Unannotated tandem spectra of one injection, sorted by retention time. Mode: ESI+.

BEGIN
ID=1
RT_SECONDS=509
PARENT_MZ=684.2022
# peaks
225.0420;1.00
341.0169;0.89
359.0268;0.88
149.0442;0.62
239.0956;0.60
355.0733;0.58
207.0352;0.52
429.0860;0.44
299.0592;0.44
360.0298;0.44
281.0494;0.41
147.0635;0.35
267.0024;0.29
361.0250;0.28
286.0063;0.27
226.0462;0.26
300.0538;0.25
221.0812;0.25
342.9962;0.24
430.0890;0.24
148.0704;0.24
313.1079;0.23
418.9829;0.22
416.0362;0.22
240.0981;0.21
223.0602;0.21
209.0169;0.19
268.9962;0.19
301.0682;0.19
324.9857;0.19
285.0091;0.18
167.0538;0.18
432.0984;0.17
342.0169;0.16
475.0101;0.16
645.9251;0.16
END

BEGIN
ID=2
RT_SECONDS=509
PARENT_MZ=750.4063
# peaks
709.3757;1.00
711.3770;0.62
710.3837;0.42
712.3774;0.24
693.3427;0.15
695.3433;0.11
655.3229;0.09
696.3443;0.08
713.3886;0.07
694.3478;0.06
653.3188;0.05
240.9011;0.05
558.0073;0.05
488.1717;0.04
712.2485;0.04
387.2078;0.04
431.1274;0.04
663.3612;0.04
147.1148;0.04
510.3260;0.04
388.2053;0.04
488.2008;0.04
607.9011;0.04
714.4028;0.04
441.2929;0.04
575.3381;0.04
663.5868;0.04
583.8961;0.04
712.4564;0.04
713.5143;0.04
454.9531;0.04
488.6995;0.04
730.5188;0.04
332.1373;0.03
487.1857;0.03
649.3238;0.03
END

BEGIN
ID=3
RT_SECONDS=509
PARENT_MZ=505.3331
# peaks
505.3307;1.00
503.3592;0.37
237.1194;0.36
303.2639;0.33
407.1767;0.31
151.9703;0.28
181.1934;0.28
422.3279;0.28
485.4402;0.28
322.2515;0.27
499.8012;0.27
132.9879;0.26
133.9849;0.26
201.1094;0.25
503.4342;0.25
217.1558;0.24
265.9528;0.24
236.0908;0.23
269.1628;0.23
312.0718;0.23
347.2794;0.23
421.2108;0.23
465.3222;0.23
448.1481;0.22
503.3167;0.22
103.0552;0.21
183.2057;0.21
241.1019;0.21
466.3800;0.21
502.5237;0.21
267.1681;0.21
381.2376;0.20
480.2969;0.20
384.2202;0.19
172.1179;0.19
294.1792;0.19
END

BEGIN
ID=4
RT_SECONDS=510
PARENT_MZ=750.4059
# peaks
709.3775;1.00
711.3777;0.54
710.3806;0.44
693.3502;0.28
712.3807;0.22
695.3521;0.13
653.3059;0.10
694.3563;0.10
487.1733;0.09
631.4312;0.08
639.2833;0.06
709.2012;0.06
137.1388;0.05
524.2092;0.05
655.3044;0.05
489.1670;0.05
351.0656;0.05
269.0924;0.04
699.8041;0.04
734.4028;0.04
387.2029;0.04
414.2738;0.04
440.1827;0.04
599.3049;0.04
225.0157;0.04
446.7294;0.04
656.6121;0.04
709.2575;0.04
398.7074;0.04
493.1670;0.04
596.5066;0.04
214.9617;0.04
233.1672;0.04
572.2632;0.03
165.9031;0.03
217.0708;0.03
END

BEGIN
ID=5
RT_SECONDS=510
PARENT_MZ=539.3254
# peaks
497.2767;1.00
498.2807;0.62
441.2154;0.42
442.2220;0.21
537.3153;0.18
539.3211;0.18
537.3522;0.17
287.1992;0.16
398.1909;0.15
184.8892;0.14
442.2605;0.14
92.0071;0.13
497.4149;0.13
328.2207;0.12
537.5538;0.12
229.1335;0.12
422.3240;0.12
239.1405;0.11
307.2108;0.11
333.1139;0.11
537.2308;0.11
399.7493;0.11
499.2932;0.11
535.7280;0.11
282.2657;0.11
458.9611;0.11
288.8781;0.10
516.8348;0.10
227.2064;0.10
319.8052;0.10
444.2257;0.10
494.1664;0.10
197.1103;0.09
381.8014;0.09
427.8062;0.09
443.2153;0.09
END

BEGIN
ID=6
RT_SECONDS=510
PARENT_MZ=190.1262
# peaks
159.0957;1.00
134.0932;0.57
138.9722;0.45
133.0856;0.44
188.1934;0.42
174.1371;0.38
148.1039;0.37
149.0889;0.35
160.0458;0.35
160.1096;0.35
175.1023;0.35
147.9804;0.33
154.0655;0.32
145.1276;0.31
146.0931;0.31
173.1038;0.30
145.0749;0.28
107.0699;0.25
151.0394;0.25
158.0987;0.25
156.1751;0.18
END

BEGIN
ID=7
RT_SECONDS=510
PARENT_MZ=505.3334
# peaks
505.3312;1.00
46.0521;0.21
284.3226;0.21
172.0788;0.20
224.9261;0.19
344.9838;0.19
263.1559;0.18
314.2027;0.18
329.2383;0.18
371.1700;0.18
502.5506;0.17
312.2548;0.16
302.2009;0.15
328.1342;0.15
462.3486;0.15
147.0835;0.15
192.8637;0.15
213.9474;0.15
226.8915;0.15
438.1306;0.15
200.1425;0.14
253.1660;0.14
412.7505;0.14
502.4971;0.14
503.3585;0.14
250.2546;0.13
267.1324;0.13
466.3888;0.13
171.0699;0.13
184.9826;0.13
223.1149;0.13
487.2664;0.13
90.9752;0.12
175.1497;0.12
445.2499;0.12
329.9610;0.12
END

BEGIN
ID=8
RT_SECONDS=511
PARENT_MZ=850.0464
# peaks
807.9902;1.00
355.0655;0.62
285.0042;0.46
543.9616;0.40
492.7825;0.35
472.7244;0.32
571.6682;0.32
197.9719;0.31
446.1575;0.31
270.9225;0.29
221.9540;0.28
847.2332;0.28
147.0183;0.28
267.0005;0.27
242.0889;0.26
254.9680;0.26
226.0589;0.26
359.0282;0.26
247.8612;0.25
341.0175;0.25
361.1651;0.25
431.0828;0.25
175.1366;0.24
227.0325;0.24
357.0841;0.24
381.2261;0.24
403.2348;0.24
309.9694;0.24
339.0247;0.24
438.2764;0.24
602.6326;0.24
760.5155;0.24
129.9813;0.23
328.9603;0.23
371.1065;0.23
448.8521;0.23
END

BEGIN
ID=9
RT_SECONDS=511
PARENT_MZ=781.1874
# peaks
781.1865;1.00
281.0533;0.14
779.5428;0.14
223.0596;0.13
343.0096;0.13
356.0646;0.13
227.0397;0.12
301.0498;0.12
300.0560;0.11
282.0503;0.10
267.9989;0.10
225.0621;0.09
357.0630;0.09
299.0593;0.09
779.2471;0.09
778.2086;0.08
778.5899;0.08
516.8256;0.08
226.9574;0.08
433.0875;0.08
778.7502;0.08
286.0232;0.08
512.0000;0.07
693.9929;0.07
768.8810;0.07
553.8635;0.07
373.0962;0.07
380.7396;0.07
719.4845;0.07
750.5148;0.07
147.0183;0.07
453.2650;0.07
231.1656;0.06
250.9603;0.06
259.9145;0.06
311.1267;0.06
END

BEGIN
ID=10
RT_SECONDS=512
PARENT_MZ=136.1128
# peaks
106.0664;1.00
121.0797;0.86
120.0828;0.85
108.0752;0.53
107.0699;0.50
134.0863;0.49
122.0875;0.48
109.0166;0.39
94.0689;0.33
47.0093;0.32
END

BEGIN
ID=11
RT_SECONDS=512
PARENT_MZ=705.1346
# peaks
703.2272;1.00
226.9531;0.97
703.4629;0.83
525.8599;0.73
620.3699;0.73
667.1138;0.71
432.2512;0.70
441.4487;0.69
628.4817;0.69
701.7849;0.69
331.0573;0.68
628.2822;0.66
129.9858;0.64
348.2036;0.64
702.9454;0.64
551.3697;0.62
300.0595;0.61
702.4758;0.60
589.6237;0.58
224.0672;0.57
368.0017;0.57
236.0052;0.56
457.3250;0.56
686.6246;0.55
281.1098;0.53
493.3260;0.53
112.1539;0.52
357.0614;0.52
158.9632;0.51
158.9933;0.51
237.0367;0.49
385.1844;0.49
487.0334;0.49
525.3443;0.48
589.8798;0.48
661.4454;0.48
END

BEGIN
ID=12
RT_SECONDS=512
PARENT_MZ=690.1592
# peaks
690.1598;1.00
356.0814;0.69
363.0421;0.61
209.0211;0.57
208.0324;0.55
151.0448;0.50
430.0735;0.49
225.0427;0.48
222.0874;0.46
300.0543;0.44
688.1418;0.44
241.0941;0.43
227.0406;0.40
344.9995;0.40
687.5198;0.38
151.0638;0.38
216.9241;0.38
149.0426;0.37
605.4402;0.37
361.0226;0.36
358.0823;0.35
282.0616;0.34
618.5916;0.34
211.0062;0.33
285.0176;0.31
355.0724;0.31
687.9603;0.31
301.0605;0.31
359.0609;0.31
362.0220;0.31
369.1480;0.31
221.1096;0.30
598.2333;0.30
158.9481;0.29
239.0946;0.29
283.0446;0.29
END

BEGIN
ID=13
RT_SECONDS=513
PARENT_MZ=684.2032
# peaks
359.0268;1.00
341.0176;0.66
225.0424;0.65
299.0588;0.55
221.0826;0.53
149.0460;0.52
281.0518;0.44
355.0685;0.42
285.0085;0.41
147.0652;0.38
239.0927;0.34
400.9815;0.28
266.9977;0.26
429.0900;0.25
342.0179;0.25
343.0140;0.25
207.0318;0.24
300.0635;0.23
360.0291;0.20
356.0723;0.19
418.9949;0.19
268.0029;0.17
430.0906;0.17
226.0439;0.17
240.0929;0.16
223.0603;0.14
361.0244;0.14
286.0109;0.14
287.0056;0.13
402.9716;0.13
283.0463;0.11
301.0592;0.11
431.0891;0.11
325.9901;0.11
167.0545;0.09
419.9967;0.09
END

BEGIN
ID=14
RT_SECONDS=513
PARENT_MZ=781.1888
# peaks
781.1841;1.00
693.9916;0.26
357.0704;0.23
359.0538;0.22
282.0529;0.18
356.0679;0.17
361.0258;0.16
149.0427;0.15
301.0718;0.15
344.0307;0.15
285.0201;0.14
671.7848;0.14
676.9378;0.14
299.0615;0.13
392.9222;0.13
148.0651;0.12
556.0204;0.12
243.2081;0.11
634.8999;0.11
167.0536;0.11
123.0421;0.11
381.1483;0.11
778.4920;0.11
281.0498;0.11
207.0334;0.10
343.0309;0.10
778.8363;0.10
287.0145;0.10
397.2224;0.10
273.0100;0.09
355.8703;0.09
420.7956;0.09
618.8096;0.09
737.4816;0.09
779.5311;0.09
297.0916;0.09
END

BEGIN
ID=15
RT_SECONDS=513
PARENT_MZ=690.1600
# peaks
690.1570;1.00
361.0232;0.54
341.0231;0.47
363.0206;0.44
342.0175;0.35
359.0395;0.35
345.0133;0.32
227.0390;0.28
223.0673;0.27
362.0196;0.26
240.0974;0.25
357.0628;0.23
688.2059;0.23
358.0553;0.23
167.0602;0.22
285.0129;0.22
149.0636;0.21
239.0953;0.21
431.0852;0.21
479.0199;0.20
360.0134;0.20
356.0685;0.20
432.0902;0.19
596.7059;0.19
151.0394;0.18
688.4462;0.18
389.2420;0.17
147.0668;0.17
229.0339;0.16
231.1051;0.16
588.8411;0.16
316.7657;0.16
345.9567;0.16
437.3477;0.16
329.2347;0.16
299.1673;0.15
END

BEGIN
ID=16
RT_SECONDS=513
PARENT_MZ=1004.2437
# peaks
1004.2433;1.00
371.1125;0.22
149.0427;0.21
266.9971;0.19
505.1105;0.15
117.1017;0.14
129.9926;0.13
569.3577;0.13
209.0787;0.13
837.5650;0.12
814.9556;0.12
355.1272;0.12
417.0482;0.12
320.8454;0.11
300.0542;0.11
361.0207;0.11
97.0632;0.11
283.0509;0.11
341.0233;0.11
795.5272;0.11
373.0974;0.10
508.2735;0.10
342.9978;0.10
359.0613;0.10
428.9596;0.10
430.0816;0.10
431.0811;0.10
429.0852;0.10
767.3037;0.10
1001.2402;0.10
299.0758;0.10
437.1895;0.10
585.5374;0.10
868.1960;0.10
482.9309;0.09
693.4634;0.09
END

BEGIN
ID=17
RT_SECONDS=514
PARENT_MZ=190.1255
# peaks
188.1095;1.00
175.1260;0.84
185.0990;0.84
135.0676;0.80
158.0964;0.80
124.1019;0.74
102.9481;0.71
159.0999;0.71
147.0779;0.69
130.0721;0.67
172.0866;0.62
128.0642;0.61
145.0797;0.61
146.0931;0.57
161.1059;0.57
173.1117;0.57
131.0750;0.54
174.1115;0.54
120.0862;0.51
129.9631;0.51
174.1198;0.48
145.0629;0.43
131.8304;0.34
142.8635;0.08
END

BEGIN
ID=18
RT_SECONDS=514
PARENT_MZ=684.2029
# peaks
359.0282;1.00
225.0447;0.99
149.0446;0.89
341.0156;0.86
147.0664;0.69
285.0095;0.53
355.0692;0.47
299.0622;0.46
360.0294;0.45
266.9998;0.41
239.0956;0.40
221.0849;0.36
207.0327;0.36
343.0091;0.33
342.0193;0.29
356.0694;0.28
361.0245;0.27
400.9847;0.25
150.0452;0.23
286.0078;0.22
282.0509;0.21
402.9804;0.20
429.0876;0.20
222.0807;0.18
281.0511;0.17
418.9917;0.16
167.0568;0.16
300.0567;0.16
240.0964;0.13
287.0045;0.13
324.9870;0.13
430.0851;0.12
223.0680;0.12
227.0392;0.12
209.0284;0.11
226.0467;0.11
END

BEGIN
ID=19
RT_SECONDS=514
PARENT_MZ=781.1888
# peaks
781.1883;1.00
779.5232;0.11
357.0641;0.10
429.0917;0.10
356.0779;0.10
281.0499;0.09
693.9882;0.09
225.0376;0.08
150.0460;0.07
779.1199;0.07
239.0697;0.07
298.3074;0.07
122.0924;0.07
267.9985;0.07
359.0648;0.06
373.1180;0.06
586.0435;0.06
691.7299;0.06
277.1529;0.06
149.0477;0.06
226.9486;0.06
157.0993;0.06
387.1990;0.06
432.0849;0.06
360.0234;0.06
439.6693;0.06
754.1620;0.06
237.1594;0.06
300.1355;0.06
716.4558;0.06
751.4971;0.06
281.0799;0.06
300.0717;0.06
451.2759;0.06
207.0376;0.05
191.9940;0.05
END

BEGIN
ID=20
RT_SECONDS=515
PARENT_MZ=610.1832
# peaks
299.0639;1.00
355.0678;0.80
285.0122;0.74
149.0455;0.50
266.9937;0.46
401.9837;0.43
221.0869;0.39
281.0518;0.36
239.0929;0.35
268.0009;0.28
402.9695;0.27
283.0504;0.25
228.0293;0.24
269.0004;0.22
418.9940;0.21
226.0470;0.21
607.8868;0.20
210.9912;0.20
72.9528;0.19
607.4313;0.19
400.9945;0.18
207.0289;0.18
265.8426;0.18
143.0063;0.18
167.0557;0.18
374.7486;0.18
148.0797;0.17
281.1000;0.17
301.0428;0.17
123.1525;0.17
167.0793;0.17
223.0258;0.17
252.8780;0.17
282.0952;0.17
345.9865;0.17
404.0107;0.17
END

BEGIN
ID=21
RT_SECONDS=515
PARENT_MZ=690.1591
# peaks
690.1568;1.00
357.0647;0.20
167.0558;0.18
149.0436;0.17
286.0095;0.17
222.0844;0.17
342.0237;0.16
151.0397;0.16
223.0727;0.16
226.0423;0.15
361.0365;0.15
363.0253;0.15
207.0365;0.15
300.0686;0.15
209.0317;0.14
343.0105;0.14
358.0732;0.13
686.9303;0.13
355.0624;0.13
299.0582;0.12
421.9995;0.12
422.0338;0.12
344.0098;0.12
348.9991;0.12
375.6700;0.12
226.0978;0.11
281.0452;0.11
345.0186;0.11
183.1600;0.11
209.8594;0.11
221.0808;0.11
345.3463;0.11
401.9727;0.11
147.0643;0.10
239.0903;0.10
267.0003;0.10
END

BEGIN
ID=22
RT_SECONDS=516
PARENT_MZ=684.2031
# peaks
359.0278;1.00
341.0192;0.71
225.0417;0.62
355.0656;0.57
360.0295;0.46
299.0601;0.43
281.0515;0.41
429.0884;0.40
239.0968;0.37
221.0837;0.36
147.0670;0.35
400.9849;0.34
207.0319;0.33
149.0470;0.30
356.0680;0.22
342.0190;0.22
361.0255;0.22
418.9939;0.22
167.0544;0.22
222.0864;0.22
324.9901;0.21
343.0054;0.21
266.9985;0.20
285.0087;0.20
240.0961;0.18
286.0105;0.17
300.0618;0.15
208.0318;0.15
223.0644;0.15
430.0929;0.15
357.0654;0.13
268.9797;0.13
283.0427;0.12
339.0432;0.12
344.0134;0.11
226.0444;0.11
END

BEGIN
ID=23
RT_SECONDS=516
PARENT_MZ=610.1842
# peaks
285.0114;1.00
355.0744;0.90
221.0845;0.76
267.0102;0.59
147.0666;0.58
299.0617;0.51
149.0446;0.50
400.9816;0.50
357.0684;0.44
239.0940;0.43
150.0407;0.33
281.0534;0.32
418.9908;0.31
241.0950;0.30
286.0016;0.28
401.9842;0.28
268.9853;0.28
222.0861;0.27
301.0608;0.25
225.0422;0.23
317.0670;0.23
344.9846;0.23
415.0689;0.20
300.0593;0.19
317.3754;0.19
214.7838;0.18
268.9595;0.17
569.4909;0.17
219.2079;0.17
265.0255;0.17
398.9857;0.17
181.0944;0.16
215.9346;0.16
240.0951;0.16
282.0551;0.16
287.0341;0.16
END

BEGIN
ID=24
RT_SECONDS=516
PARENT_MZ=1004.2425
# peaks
1004.2508;1.00
355.0647;0.25
373.0953;0.14
282.0529;0.13
424.2569;0.13
223.0615;0.13
992.7250;0.13
387.1599;0.12
149.0452;0.12
641.4213;0.12
763.7245;0.11
359.0639;0.11
129.9859;0.11
706.4329;0.11
343.0274;0.11
563.3708;0.11
669.5119;0.11
1000.1323;0.11
279.0182;0.10
314.2112;0.10
356.0672;0.10
432.0782;0.10
371.0978;0.10
611.9518;0.10
649.6894;0.10
958.3677;0.10
151.0370;0.10
250.9889;0.10
285.0159;0.10
299.0657;0.10
359.0328;0.10
395.9304;0.09
523.1800;0.09
268.9855;0.09
284.1381;0.09
301.0420;0.09
END

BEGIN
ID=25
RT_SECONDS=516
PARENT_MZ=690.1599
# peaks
690.1564;1.00
343.0136;0.30
361.0259;0.30
359.0307;0.28
227.0409;0.26
431.0903;0.25
283.0438;0.20
225.0340;0.20
300.0646;0.19
207.0331;0.19
239.0933;0.19
402.9761;0.19
302.0511;0.19
299.0588;0.18
342.0213;0.18
226.0378;0.18
285.0158;0.17
221.0800;0.16
302.0765;0.16
240.0977;0.15
356.0682;0.15
360.0257;0.15
284.0576;0.15
326.9829;0.15
148.0687;0.14
420.9933;0.14
298.1046;0.12
345.0186;0.12
286.0102;0.11
422.0133;0.11
687.7938;0.11
152.0436;0.11
497.2818;0.11
686.4686;0.11
205.1318;0.11
232.2685;0.10
END

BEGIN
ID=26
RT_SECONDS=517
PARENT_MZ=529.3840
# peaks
482.3897;1.00
199.1527;0.75
57.0605;0.60
385.0128;0.57
179.0832;0.56
318.3122;0.55
140.1447;0.54
316.1214;0.48
91.0550;0.46
255.1524;0.46
512.7076;0.45
123.1195;0.44
319.1365;0.44
225.0307;0.43
307.2144;0.43
179.1445;0.42
191.1428;0.41
174.0951;0.40
467.4211;0.40
301.1432;0.39
124.1174;0.38
151.0468;0.38
342.2586;0.38
192.9356;0.36
429.2937;0.35
226.0440;0.34
189.1613;0.33
239.1436;0.33
163.1536;0.32
434.1404;0.32
485.3660;0.31
487.3108;0.31
265.0546;0.29
448.2115;0.29
END

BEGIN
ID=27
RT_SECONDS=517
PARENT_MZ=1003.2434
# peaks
1003.2435;1.00
355.0700;0.22
359.0367;0.19
299.0711;0.17
283.0446;0.16
103.8651;0.16
233.1704;0.15
429.0988;0.15
357.0702;0.15
914.6088;0.15
372.0950;0.13
446.1242;0.13
508.0810;0.12
605.3087;0.12
430.0942;0.12
952.4930;0.12
437.8852;0.11
297.0884;0.11
371.0989;0.11
285.0065;0.11
358.8995;0.11
356.0648;0.11
1000.5925;0.11
245.1116;0.10
288.9324;0.10
345.9792;0.10
433.0936;0.10
453.1173;0.10
592.3823;0.10
149.0453;0.10
226.9486;0.10
286.0152;0.10
343.0092;0.10
373.1208;0.10
300.0598;0.10
308.1327;0.10
END

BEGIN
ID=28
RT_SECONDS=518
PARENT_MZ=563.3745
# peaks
563.3730;1.00
561.4047;0.30
488.3394;0.11
493.2867;0.11
561.5208;0.11
322.1840;0.10
108.0877;0.10
133.0972;0.10
370.2314;0.10
395.3051;0.10
397.1513;0.09
226.9438;0.09
206.9976;0.09
343.1787;0.09
265.2006;0.09
387.2815;0.08
513.8217;0.08
251.1530;0.08
252.8718;0.08
426.2149;0.08
121.1027;0.08
129.9859;0.08
560.5591;0.08
561.3240;0.07
561.1295;0.07
273.2603;0.07
438.3393;0.07
501.4228;0.07
435.3275;0.06
505.8090;0.06
560.2999;0.06
282.2659;0.06
521.3700;0.06
234.8084;0.06
359.3634;0.06
286.1918;0.05
END

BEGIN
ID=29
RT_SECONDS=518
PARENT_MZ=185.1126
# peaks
155.0646;1.00
169.0783;0.54
86.0492;0.45
115.0603;0.43
100.9707;0.32
142.0772;0.31
161.0479;0.31
171.0981;0.30
158.0881;0.30
109.0520;0.28
143.0802;0.28
118.0643;0.27
170.0899;0.27
116.9775;0.26
170.0744;0.26
98.9569;0.25
130.0631;0.24
172.1127;0.23
183.0981;0.23
156.0759;0.22
116.9489;0.20
126.0407;0.20
169.0999;0.20
168.0791;0.18
154.0657;0.16
117.9800;0.16
152.0441;0.05
END

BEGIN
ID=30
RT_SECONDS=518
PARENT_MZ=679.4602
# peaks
355.0659;1.00
359.0266;0.93
221.0824;0.82
341.0146;0.63
147.0656;0.56
223.0623;0.48
149.0455;0.46
677.4785;0.42
677.4385;0.39
207.0277;0.29
285.0104;0.25
239.0920;0.25
429.0880;0.24
281.0505;0.24
324.9902;0.24
225.0447;0.24
331.0540;0.23
266.9951;0.22
418.9898;0.22
400.9834;0.21
333.7211;0.21
415.3509;0.21
155.0678;0.19
112.1203;0.18
128.1048;0.18
147.1246;0.18
167.0563;0.18
203.8171;0.18
53.0647;0.17
586.7040;0.17
637.5060;0.17
265.0256;0.17
372.6711;0.17
222.9635;0.16
351.1331;0.16
677.3320;0.16
END

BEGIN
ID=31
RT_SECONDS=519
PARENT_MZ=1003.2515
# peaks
1003.2443;1.00
285.0084;0.43
149.0486;0.28
429.1110;0.25
357.0690;0.23
358.0590;0.21
355.0660;0.21
359.0275;0.21
266.9998;0.20
547.8520;0.18
221.0792;0.17
286.0133;0.17
982.3552;0.17
360.0283;0.17
150.9148;0.16
271.1553;0.16
787.4924;0.16
882.4880;0.16
283.0187;0.16
239.0811;0.16
785.4941;0.16
327.8315;0.15
851.5746;0.15
356.7195;0.15
727.6014;0.15
359.0879;0.14
431.1147;0.14
341.0160;0.13
361.0195;0.13
1001.6816;0.13
728.5036;0.13
984.5648;0.13
158.9683;0.13
223.0764;0.13
451.2422;0.13
503.0909;0.13
END

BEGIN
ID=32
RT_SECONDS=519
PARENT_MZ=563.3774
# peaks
563.3739;1.00
561.3997;0.27
279.9933;0.20
561.3439;0.19
226.9486;0.17
299.1778;0.16
267.1748;0.16
272.9083;0.16
162.8030;0.15
107.9655;0.14
452.2406;0.14
561.5820;0.14
278.0948;0.14
463.9551;0.14
561.3874;0.14
283.2263;0.13
517.7405;0.13
560.7985;0.13
151.0346;0.13
273.1681;0.13
447.2641;0.13
55.0844;0.13
339.1238;0.13
475.3420;0.13
453.0705;0.12
461.1471;0.12
467.3008;0.12
553.8687;0.12
177.1601;0.12
495.1715;0.12
560.3872;0.12
523.5626;0.11
561.5159;0.11
301.2124;0.11
505.3210;0.11
392.1968;0.11
END

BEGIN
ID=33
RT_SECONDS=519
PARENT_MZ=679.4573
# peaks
679.4553;1.00
355.0718;0.81
149.0448;0.61
225.0445;0.61
359.0299;0.57
341.0185;0.50
299.0627;0.49
268.9769;0.43
167.0535;0.39
221.0812;0.39
285.0098;0.37
429.0853;0.33
324.9894;0.29
400.9786;0.29
239.0984;0.29
281.0474;0.28
677.4628;0.27
147.0679;0.24
342.9986;0.24
209.0126;0.23
223.0585;0.20
418.9923;0.20
441.3195;0.20
339.0359;0.20
202.1581;0.19
261.0776;0.19
326.9636;0.19
350.8831;0.19
179.0300;0.18
285.0515;0.18
342.0132;0.18
222.0787;0.17
344.9642;0.17
590.4606;0.17
599.6172;0.17
662.8596;0.17
END

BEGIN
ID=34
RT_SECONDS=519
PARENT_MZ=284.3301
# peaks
212.1409;1.00
184.1128;0.76
212.1337;0.69
186.1254;0.68
185.1175;0.59
210.1208;0.55
96.0970;0.54
130.0676;0.50
157.0893;0.50
282.2525;0.49
267.7705;0.48
171.1037;0.46
238.1566;0.46
119.9446;0.44
168.0687;0.44
187.0948;0.44
134.1025;0.43
194.8452;0.43
160.1053;0.42
199.1331;0.41
197.1306;0.40
77.0462;0.39
182.0895;0.39
198.1261;0.39
211.1214;0.39
118.0384;0.39
153.8261;0.39
172.1045;0.39
196.1180;0.39
282.2254;0.39
223.1358;0.38
213.1128;0.37
170.0900;0.36
175.0972;0.36
224.1478;0.34
253.1250;0.34
END

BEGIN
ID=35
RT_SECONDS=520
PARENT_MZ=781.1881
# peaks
781.1902;1.00
359.0208;0.15
355.0664;0.12
693.9765;0.11
356.0737;0.11
299.0658;0.09
300.0668;0.09
449.9535;0.08
268.9965;0.08
301.0561;0.08
360.0290;0.08
224.0763;0.07
341.0176;0.07
287.0060;0.07
281.0535;0.07
225.0433;0.07
223.0645;0.06
285.0091;0.06
302.0611;0.05
567.0285;0.05
371.2353;0.05
590.3734;0.05
300.0080;0.05
734.8292;0.05
219.0194;0.05
739.5090;0.05
444.2427;0.05
763.2351;0.05
283.2631;0.05
690.4741;0.05
371.1099;0.05
373.1245;0.05
778.4922;0.04
147.0647;0.04
209.0201;0.04
216.9096;0.04
END

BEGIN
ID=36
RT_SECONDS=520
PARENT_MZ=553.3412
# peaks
497.2779;1.00
498.2780;0.72
551.3619;0.41
442.2120;0.30
227.1945;0.30
499.2766;0.26
500.2912;0.21
149.0379;0.20
441.2180;0.19
267.7965;0.17
503.3319;0.17
550.6342;0.17
356.3361;0.16
189.1202;0.16
199.1471;0.16
263.0591;0.16
519.8348;0.16
265.8004;0.16
299.3499;0.16
108.9606;0.15
115.9501;0.15
518.8278;0.15
527.3264;0.15
211.1676;0.14
407.2135;0.14
173.0751;0.14
175.9541;0.14
229.1099;0.14
373.9823;0.14
551.8308;0.14
198.9561;0.14
339.0101;0.14
514.7421;0.14
324.8472;0.13
442.3025;0.13
386.1658;0.13
END

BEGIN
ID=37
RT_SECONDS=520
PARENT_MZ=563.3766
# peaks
563.3726;1.00
547.3675;0.15
561.3939;0.14
561.3362;0.13
215.1456;0.12
251.0425;0.12
289.1522;0.12
543.6022;0.11
373.1129;0.11
122.0990;0.10
226.9551;0.10
70.8869;0.10
107.0864;0.10
321.2949;0.10
419.2376;0.09
251.1402;0.09
175.9541;0.09
452.2489;0.09
226.1607;0.09
156.1353;0.08
163.0697;0.08
158.9758;0.08
384.2595;0.08
430.2964;0.08
560.8133;0.08
228.2307;0.08
307.1725;0.07
371.1586;0.07
529.3577;0.07
327.1471;0.07
367.2196;0.06
560.3892;0.06
123.1150;0.06
209.1565;0.05
411.3608;0.05
272.1295;0.05
END

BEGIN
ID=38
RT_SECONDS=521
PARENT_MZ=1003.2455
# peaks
1003.2491;1.00
371.0939;0.28
108.0256;0.27
286.0132;0.22
328.9171;0.22
481.8208;0.21
301.0638;0.20
268.9888;0.20
269.9832;0.20
514.6609;0.20
281.8647;0.19
377.0833;0.19
432.0806;0.19
79.8756;0.18
265.9594;0.17
417.0236;0.17
104.1268;0.17
281.0480;0.17
373.0822;0.17
1001.3350;0.17
663.4488;0.16
136.1106;0.16
675.4009;0.16
992.7188;0.16
301.0396;0.16
468.1142;0.16
115.0774;0.15
232.9667;0.15
299.0649;0.15
313.1242;0.15
359.0292;0.15
215.1602;0.15
445.1115;0.15
544.7908;0.15
324.8939;0.14
1001.6373;0.14
END

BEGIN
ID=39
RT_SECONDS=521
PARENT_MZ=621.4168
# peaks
621.4183;1.00
343.0640;0.16
399.1299;0.15
233.1885;0.12
385.1925;0.12
131.0819;0.11
147.0594;0.11
619.7310;0.11
373.2129;0.10
619.8945;0.10
567.3206;0.10
618.5573;0.09
239.0851;0.09
453.1467;0.09
531.4754;0.09
618.3680;0.09
94.0728;0.09
474.3227;0.09
539.9886;0.09
130.1584;0.09
317.3116;0.09
145.9777;0.09
208.0584;0.08
234.0921;0.08
564.3066;0.08
481.2748;0.08
518.3021;0.08
562.3509;0.08
581.1008;0.08
84.8679;0.08
189.1038;0.08
340.3490;0.08
343.2523;0.08
595.4281;0.08
175.1393;0.07
203.0618;0.07
END

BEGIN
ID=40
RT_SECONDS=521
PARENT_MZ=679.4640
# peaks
359.0272;1.00
679.4562;0.81
341.0175;0.72
225.0435;0.48
355.0670;0.40
429.0794;0.39
475.0023;0.36
149.0490;0.35
285.0089;0.34
150.1240;0.27
400.9876;0.27
167.0565;0.27
221.0810;0.26
239.0974;0.25
267.0026;0.23
419.0028;0.22
299.0592;0.21
415.0465;0.21
677.4775;0.21
677.4301;0.20
631.3945;0.19
207.0329;0.18
310.1377;0.18
227.0295;0.17
229.0101;0.17
281.0513;0.17
677.5389;0.17
519.2858;0.16
555.4717;0.16
292.1314;0.15
314.0088;0.15
189.0135;0.15
359.1029;0.15
381.1407;0.15
172.1128;0.15
184.8934;0.14
END

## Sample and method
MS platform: maXis
Sample: run type: standard; extract: methanol; dose: 10 µM
Project: NIH Pharmacologically Active Library
Repository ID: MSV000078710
